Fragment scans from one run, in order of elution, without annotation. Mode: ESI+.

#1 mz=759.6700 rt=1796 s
[665.6750, 0.31], [683.6625, 0.41], [701.6574, 1.00], [702.4470, 0.03], [741.7600, 0.03]

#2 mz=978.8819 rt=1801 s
[282.2405, 0.10], [679.5824, 1.00], [693.5611, 0.10], [961.0902, 0.06], [961.9293, 0.10]

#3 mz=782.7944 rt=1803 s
[290.2778, 0.12], [500.7723, 0.21], [514.5814, 0.23], [526.5876, 0.12], [528.5735, 0.30], [537.3962, 0.11], [542.6800, 0.13], [556.5001, 0.18],
[665.9160, 0.79], [722.7015, 0.12], [726.7964, 0.38], [754.8284, 0.37], [764.7648, 1.00], [765.6049, 0.72]

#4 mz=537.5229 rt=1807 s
[123.1187, 0.27], [155.1455, 0.19], [211.1475, 0.38], [267.3191, 0.77], [281.1555, 0.25], [283.2921, 0.25], [297.3250, 0.22], [311.2908, 0.64],
[469.3625, 0.29], [504.1317, 0.24], [518.7949, 0.30], [519.4401, 1.00], [520.2465, 0.78], [521.1753, 0.20]

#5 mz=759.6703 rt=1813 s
[665.6635, 0.31], [683.6686, 0.48], [701.6594, 1.00], [702.3173, 0.05], [741.8168, 0.03]

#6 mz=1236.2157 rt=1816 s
[553.6634, 0.13], [555.6418, 0.08], [571.6943, 0.05], [609.6658, 0.10], [627.6407, 0.28], [629.6343, 0.10], [645.7092, 0.10], [662.9756, 0.09],
[663.6699, 1.00], [665.6187, 0.30], [1200.1970, 0.08], [1217.6368, 0.11], [1218.2808, 0.76], [1236.2233, 0.25]

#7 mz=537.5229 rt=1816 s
[127.0830, 0.13], [137.1357, 0.14], [155.1299, 0.16], [165.1921, 0.15], [211.2324, 0.26], [249.2135, 0.15], [267.2140, 0.54], [281.2174, 0.14],
[311.2780, 0.34], [469.4534, 0.29], [504.0623, 0.16], [519.4668, 1.00], [520.2670, 0.35], [521.1637, 0.15]

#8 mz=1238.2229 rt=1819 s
[553.6182, 0.05], [554.6112, 0.09], [627.7331, 0.06], [628.6567, 0.12], [629.7009, 0.10], [645.6710, 0.05], [646.7454, 0.07], [663.6541, 0.30],
[664.6661, 0.53], [665.6429, 0.36], [666.6339, 0.14], [667.6566, 0.07], [1202.1754, 0.08], [1220.2133, 1.00]

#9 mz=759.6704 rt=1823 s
[665.6406, 0.30], [683.6423, 0.41], [701.6400, 1.00]

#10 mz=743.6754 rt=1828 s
[667.0640, 0.07], [667.6764, 0.66], [674.2999, 0.07], [685.5942, 1.00], [725.1191, 0.09], [725.8107, 0.12]

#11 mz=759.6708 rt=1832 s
[665.6124, 0.31], [683.6371, 0.42], [701.6183, 1.00]

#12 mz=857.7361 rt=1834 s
[151.0751, 0.13], [165.0906, 1.00], [175.0750, 0.29], [177.0906, 0.15], [179.1063, 0.44], [189.0905, 0.09], [191.1062, 0.06], [203.1063, 0.05],
[205.1218, 0.08], [217.1218, 0.05], [219.1375, 0.08], [441.3718, 0.57], [443.3872, 0.17], [591.4389, 0.13]

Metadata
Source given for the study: soil microbial community
MS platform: LTQ Orbitrap Velos Pro
Run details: treatment: dry soil, no rewetting; time: 0 min after wet-up; method: LC-MS/MS positive mode, reversed-phase lipidomics; material: arid grassland soil
Data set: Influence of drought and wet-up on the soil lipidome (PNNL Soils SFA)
